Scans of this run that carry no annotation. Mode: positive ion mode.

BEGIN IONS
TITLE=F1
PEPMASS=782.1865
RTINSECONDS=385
782.192 100
431.090 29
447.118 29
356.067 23
372.106 23
373.105 22
357.066 22
374.096 21
359.031 19
337.105 17
355.070 16
445.109 15
299.059 14
285.012 14
299.086 13
137.104 12
225.039 12
371.101 11
END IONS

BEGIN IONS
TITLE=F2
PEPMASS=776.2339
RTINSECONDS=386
371.100 100
355.072 52
429.092 44
223.064 38
445.123 37
299.061 27
359.031 25
373.099 25
297.087 23
372.100 22
356.074 21
446.124 20
357.070 20
430.082 16
447.117 15
167.054 14
225.048 11
506.094 10
END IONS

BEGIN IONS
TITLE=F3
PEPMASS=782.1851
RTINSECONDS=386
782.184 100
373.103 75
361.026 72
337.116 60
372.100 56
358.064 46
299.067 43
371.110 38
446.126 33
338.106 30
231.159 28
374.095 28
297.093 28
357.068 28
225.035 26
301.054 26
300.064 25
429.086 25
END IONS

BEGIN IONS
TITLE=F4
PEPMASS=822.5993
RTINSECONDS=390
175.132 100
117.090 55
99.076 34
137.105 31
204.153 30
233.173 29
337.103 28
115.072 27
291.217 26
87.038 21
234.175 19
166.125 18
309.239 17
157.117 15
195.151 15
271.202 15
175.099 14
159.133 13
END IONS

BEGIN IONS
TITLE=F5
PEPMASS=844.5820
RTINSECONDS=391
844.582 100
273.185 25
842.088 23
499.340 21
329.204 19
843.059 16
233.170 15
621.397 15
841.568 15
443.320 15
302.086 14
137.108 13
360.253 13
389.251 13
621.279 13
642.909 13
219.193 12
235.164 12
END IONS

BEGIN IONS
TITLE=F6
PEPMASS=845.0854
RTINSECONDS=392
845.083 100
843.568 17
843.082 9
842.104 8
842.604 7
795.549 6
115.072 5
117.085 5
583.719 5
840.806 4
505.855 4
692.605 4
244.157 4
245.156 4
287.794 4
157.098 4
307.162 4
717.296 4
END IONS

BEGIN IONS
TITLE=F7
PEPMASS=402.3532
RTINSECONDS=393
402.350 100
163.073 33
177.093 19
356.990 16
318.983 13
400.314 10
123.042 9
137.056 9
164.075 9
367.999 9
379.000 9
118.958 9
377.989 9
387.003 8
215.018 8
338.984 8
368.998 8
248.065 7
END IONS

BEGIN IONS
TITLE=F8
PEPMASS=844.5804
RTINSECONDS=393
844.579 100
842.103 20
842.608 18
447.294 8
365.129 8
563.365 8
679.459 7
473.274 7
545.357 6
622.430 6
173.115 5
268.199 5
365.194 5
391.067 5
448.124 5
806.981 5
315.881 4
419.336 4
END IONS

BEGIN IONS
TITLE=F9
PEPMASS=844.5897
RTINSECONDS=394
844.579 100
842.113 27
842.601 9
719.346 8
99.067 7
215.144 7
266.136 7
419.295 6
563.374 6
679.515 6
483.191 6
698.997 6
834.041 6
527.836 5
129.010 5
215.082 5
291.144 5
367.288 5
END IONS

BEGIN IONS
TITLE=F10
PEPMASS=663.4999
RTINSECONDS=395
663.492 100
607.392 12
85.030 9
300.895 8
337.110 8
303.229 7
551.330 7
227.198 7
495.273 7
619.408 7
173.075 6
545.281 6
137.053 6
286.801 6
552.322 6
454.871 6
528.382 6
327.071 5
END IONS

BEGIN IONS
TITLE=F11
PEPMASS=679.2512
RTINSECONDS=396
365.137 100
337.106 37
366.140 21
338.108 11
367.150 6
324.304 2
605.367 2
339.099 2
677.368 2
288.212 2
233.134 1
286.038 1
414.217 1
635.411 1
273.188 1
311.937 1
549.278 1
174.082 1
END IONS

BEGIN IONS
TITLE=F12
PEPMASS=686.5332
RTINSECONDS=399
430.293 100
337.103 44
355.262 42
337.255 31
356.274 22
686.532 21
338.258 19
310.255 16
530.180 11
309.259 10
639.235 10
338.103 10
375.261 9
445.139 9
125.088 8
346.047 8
371.102 8
554.340 8
END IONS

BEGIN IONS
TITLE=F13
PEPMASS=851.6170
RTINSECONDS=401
175.132 100
233.175 82
204.154 65
262.200 49
117.089 48
137.105 42
300.224 22
101.095 22
291.214 22
87.040 19
657.473 17
108.082 17
387.287 17
115.075 15
541.398 14
99.079 14
215.159 14
271.201 14
END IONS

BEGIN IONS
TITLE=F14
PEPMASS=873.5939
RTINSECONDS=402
873.601 100
871.611 23
273.189 13
871.678 13
291.212 12
337.097 12
747.884 12
355.064 11
186.133 11
175.132 9
233.182 9
496.195 9
483.078 9
718.540 9
737.507 9
173.119 8
233.075 8
117.086 8
END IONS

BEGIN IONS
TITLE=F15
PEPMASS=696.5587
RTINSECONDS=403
414.304 100
415.293 29
339.261 19
175.110 14
175.163 13
337.101 13
416.278 11
243.176 11
245.176 11
198.113 10
257.195 10
400.046 10
201.162 9
696.549 9
393.113 8
203.124 8
604.920 8
651.803 8
END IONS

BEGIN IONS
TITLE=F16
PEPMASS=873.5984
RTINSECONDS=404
873.595 100
871.121 13
871.612 10
768.008 6
793.523 6
204.153 6
233.175 6
238.053 6
301.043 6
508.255 6
175.137 5
352.251 5
737.499 5
827.213 5
186.122 5
331.732 5
541.459 5
783.076 5
END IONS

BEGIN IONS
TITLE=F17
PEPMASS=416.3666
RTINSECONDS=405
416.365 100
151.074 24
191.105 16
177.088 11
152.075 7
339.275 7
122.057 6
172.061 5
138.069 5
258.032 5
414.294 5
203.175 5
192.110 4
262.892 4
361.143 4
331.278 4
371.977 4
137.099 4
END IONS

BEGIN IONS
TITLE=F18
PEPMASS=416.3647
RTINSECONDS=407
416.365 100
151.072 47
205.120 11
191.104 8
135.114 5
150.069 4
206.122 4
152.077 4
390.902 3
177.089 3
373.313 3
156.093 3
414.318 3
379.105 2
330.097 2
258.252 2
367.951 2
303.230 2
END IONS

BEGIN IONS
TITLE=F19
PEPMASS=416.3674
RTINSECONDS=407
416.369 100
151.071 88
150.065 23
205.122 15
164.077 14
414.299 13
307.018 12
238.028 12
248.041 11
314.155 11
396.751 10
152.078 10
315.024 9
244.094 8
135.073 8
177.092 8
305.055 8
352.101 8
END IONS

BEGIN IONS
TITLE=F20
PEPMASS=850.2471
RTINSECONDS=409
371.099 100
355.070 86
299.062 46
372.096 40
445.117 35
357.069 28
117.088 26
215.163 26
356.067 26
447.117 26
429.084 22
108.083 22
223.062 22
285.013 19
225.040 19
233.177 19
87.038 17
297.083 17
END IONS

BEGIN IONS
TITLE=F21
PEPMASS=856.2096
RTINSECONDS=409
856.211 100
371.103 87
299.062 77
356.071 77
373.098 74
372.102 73
355.070 71
374.100 58
357.085 53
447.119 41
445.115 38
429.088 38
225.054 36
432.090 32
506.099 30
157.125 29
297.081 26
448.134 26
END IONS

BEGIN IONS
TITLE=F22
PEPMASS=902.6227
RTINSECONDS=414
902.619 100
900.174 17
447.309 16
545.735 15
900.660 14
157.102 13
293.201 12
709.383 12
389.126 12
117.091 11
585.433 11
186.117 11
322.010 11
332.226 11
647.018 11
893.163 11
363.742 11
658.051 11
END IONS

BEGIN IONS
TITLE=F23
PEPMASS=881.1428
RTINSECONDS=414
233.173 100
175.130 75
204.154 64
137.106 59
108.084 47
117.088 45
195.148 38
166.126 31
483.347 29
157.121 28
262.200 27
159.134 27
291.213 23
349.258 22
541.391 19
425.313 18
173.113 16
215.166 16
END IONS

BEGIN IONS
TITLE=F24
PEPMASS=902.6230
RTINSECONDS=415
902.617 100
900.148 19
900.654 15
505.338 13
368.337 9
312.147 8
805.240 8
244.175 8
320.027 8
205.132 7
209.011 7
214.975 7
165.094 7
99.082 7
459.221 7
420.070 6
801.403 6
158.994 6
END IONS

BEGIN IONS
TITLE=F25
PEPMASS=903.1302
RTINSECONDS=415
903.121 100
900.147 23
901.154 12
563.393 10
337.104 9
305.009 9
795.553 8
255.153 8
235.159 7
900.662 7
680.511 7
894.904 7
244.168 7
505.339 7
553.554 6
835.939 6
901.215 6
621.422 6
END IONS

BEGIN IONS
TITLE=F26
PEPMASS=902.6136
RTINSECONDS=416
902.621 100
900.150 19
900.652 18
736.532 9
310.695 7
561.358 7
186.121 7
215.140 6
275.112 6
429.280 6
487.013 6
813.571 6
505.340 6
157.114 5
245.234 5
593.949 5
882.667 5
233.076 5
END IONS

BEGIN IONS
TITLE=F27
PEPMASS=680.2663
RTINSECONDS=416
365.137 100
337.105 44
366.141 19
338.103 9
625.381 8
513.260 3
569.317 2
367.140 2
677.431 2
366.293 2
166.126 1
283.012 1
367.285 1
514.160 1
335.226 1
678.457 1
365.027 1
277.311 1
END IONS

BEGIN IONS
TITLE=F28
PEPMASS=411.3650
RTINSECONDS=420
411.362 100
81.070 10
212.882 10
200.019 10
327.066 9
253.183 9
391.119 8
406.994 8
243.888 8
279.034 8
375.001 8
249.156 7
280.868 7
340.877 7
181.082 7
135.111 6
359.966 6
369.335 6
END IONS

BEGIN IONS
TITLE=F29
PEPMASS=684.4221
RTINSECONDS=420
625.379 100
626.386 65
513.253 53
337.105 30
366.140 30
367.144 26
570.328 26
569.318 24
365.135 23
338.111 22
398.360 12
514.267 12
143.115 11
267.015 10
482.083 10
681.597 10
663.563 9
628.291 9
END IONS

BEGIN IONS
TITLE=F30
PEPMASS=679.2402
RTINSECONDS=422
365.137 100
337.104 44
366.140 40
338.108 12
367.146 8
221.141 2
171.989 2
199.077 2
137.095 2
233.181 2
638.243 2
368.142 2
385.191 2
437.194 1
441.282 1
348.355 1
243.092 1
465.344 1
END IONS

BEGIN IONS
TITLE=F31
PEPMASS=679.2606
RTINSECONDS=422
365.136 100
337.105 40
366.142 23
338.110 11
401.136 2
367.145 2
677.525 2
548.585 1
651.977 1
313.302 1
663.576 1
364.107 1
315.319 1
128.064 1
107.046 1
117.090 1
339.104 1
413.822 1
END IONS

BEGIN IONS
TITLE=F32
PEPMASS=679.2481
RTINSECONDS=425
365.137 100
337.105 57
366.140 21
338.109 6
367.143 4
677.512 2
677.432 2
338.052 2
437.290 2
630.855 1
337.158 1
367.952 1
635.936 1
677.699 1
631.617 1
281.257 1
394.405 1
573.991 1
END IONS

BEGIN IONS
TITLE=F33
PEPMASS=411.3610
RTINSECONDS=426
411.361 100
409.378 16
210.877 8
211.095 8
391.980 7
231.167 7
394.190 7
272.897 6
312.082 6
167.077 6
231.116 6
232.885 5
285.025 5
395.144 5
345.206 5
127.955 5
272.046 5
299.057 5
END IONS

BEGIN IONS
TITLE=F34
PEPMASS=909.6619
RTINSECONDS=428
233.176 100
175.131 60
291.218 47
137.107 42
117.086 38
101.092 34
87.040 29
378.275 28
292.225 26
262.198 24
195.143 24
166.125 22
157.124 20
204.164 19
291.716 19
425.313 19
599.424 18
99.078 16
END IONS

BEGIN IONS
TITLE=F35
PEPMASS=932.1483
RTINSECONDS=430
932.142 100
930.168 19
929.702 15
929.224 10
929.160 10
563.377 8
690.668 8
887.878 7
235.156 7
244.164 7
506.396 7
124.085 7
566.091 7
390.259 6
262.195 6
385.126 6
292.307 6
780.438 5
END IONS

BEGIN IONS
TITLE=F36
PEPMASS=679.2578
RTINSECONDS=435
365.136 100
337.103 53
366.140 28
338.109 16
339.113 2
495.264 2
367.142 2
605.370 2
552.349 1
210.089 1
592.005 1
220.053 1
338.867 1
613.967 1
193.001 1
339.171 1
677.508 1
404.035 1
END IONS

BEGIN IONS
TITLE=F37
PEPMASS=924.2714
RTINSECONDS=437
371.098 100
355.072 74
922.009 49
429.087 39
373.102 37
372.101 32
445.117 31
447.121 31
446.118 30
356.077 25
299.062 24
359.029 24
300.061 23
924.260 18
223.063 16
225.054 14
297.076 14
519.142 14
END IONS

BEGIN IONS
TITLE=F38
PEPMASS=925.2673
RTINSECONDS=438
371.101 100
445.124 55
355.071 51
372.099 47
430.086 32
446.119 31
429.083 29
359.027 22
356.068 20
373.099 19
447.126 18
299.067 17
357.072 16
925.269 13
297.081 13
922.005 12
285.003 12
431.086 12
END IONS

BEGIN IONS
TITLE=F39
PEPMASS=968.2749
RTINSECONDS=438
355.067 100
371.102 100
429.088 71
431.092 53
359.031 45
445.118 45
430.092 42
357.071 38
299.066 37
373.092 36
356.065 36
372.098 32
285.011 28
300.065 24
519.141 22
447.117 22
281.047 19
446.118 19
END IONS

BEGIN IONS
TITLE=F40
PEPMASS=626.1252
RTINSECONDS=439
623.032 100
624.034 22
622.029 12
541.012 5
540.011 2
175.133 1
415.970 1
559.015 1
477.992 1
END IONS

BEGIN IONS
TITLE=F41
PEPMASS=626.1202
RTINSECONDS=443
623.033 100
624.035 24
622.030 12
541.005 6
245.938 4
478.991 3
559.020 3
247.932 3
393.975 3
269.937 3
476.997 3
243.941 2
246.920 2
108.082 2
331.956 2
477.992 2
540.006 2
415.976 2
END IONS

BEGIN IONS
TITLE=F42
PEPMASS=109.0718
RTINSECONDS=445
109.073 100
97.005 6
87.002 6
78.995 6
END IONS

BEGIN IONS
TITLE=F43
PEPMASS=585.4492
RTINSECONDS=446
585.450 100
558.005 12
419.247 10
313.866 9
283.281 9
280.264 8
189.007 8
376.971 8
455.993 8
409.402 7
333.162 6
378.957 6
135.111 6
242.995 6
425.152 6
453.138 6
487.377 6
153.064 6
END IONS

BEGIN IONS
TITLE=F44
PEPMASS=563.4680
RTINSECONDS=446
237.113 100
293.173 88
563.467 71
209.118 64
507.403 24
310.313 23
210.122 22
294.181 22
191.105 21
238.112 19
508.411 17
153.056 15
393.263 11
489.406 11
209.091 11
328.356 11
237.159 10
337.107 10
END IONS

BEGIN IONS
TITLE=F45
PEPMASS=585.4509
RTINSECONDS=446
585.447 100
337.107 12
558.027 10
174.995 8
476.732 8
311.964 8
557.999 8
154.044 8
542.752 7
414.966 7
470.771 6
583.437 6
568.978 6
187.033 6
245.932 6
252.908 6
361.926 6
522.889 6
END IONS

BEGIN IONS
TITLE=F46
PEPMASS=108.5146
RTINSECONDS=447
96.005 100
107.009 100
86.997 66
END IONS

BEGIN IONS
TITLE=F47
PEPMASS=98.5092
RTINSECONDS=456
96.006 100
87.000 69
97.007 22
90.944 10
89.936 6
87.072 6
END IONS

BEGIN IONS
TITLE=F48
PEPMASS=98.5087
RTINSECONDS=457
87.000 100
96.005 69
97.007 24
95.009 16
79.988 11
80.043 8
87.998 7
87.049 6
END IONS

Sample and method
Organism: Homo sapiens
MS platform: maXis
Dataset: DrugMetabolism
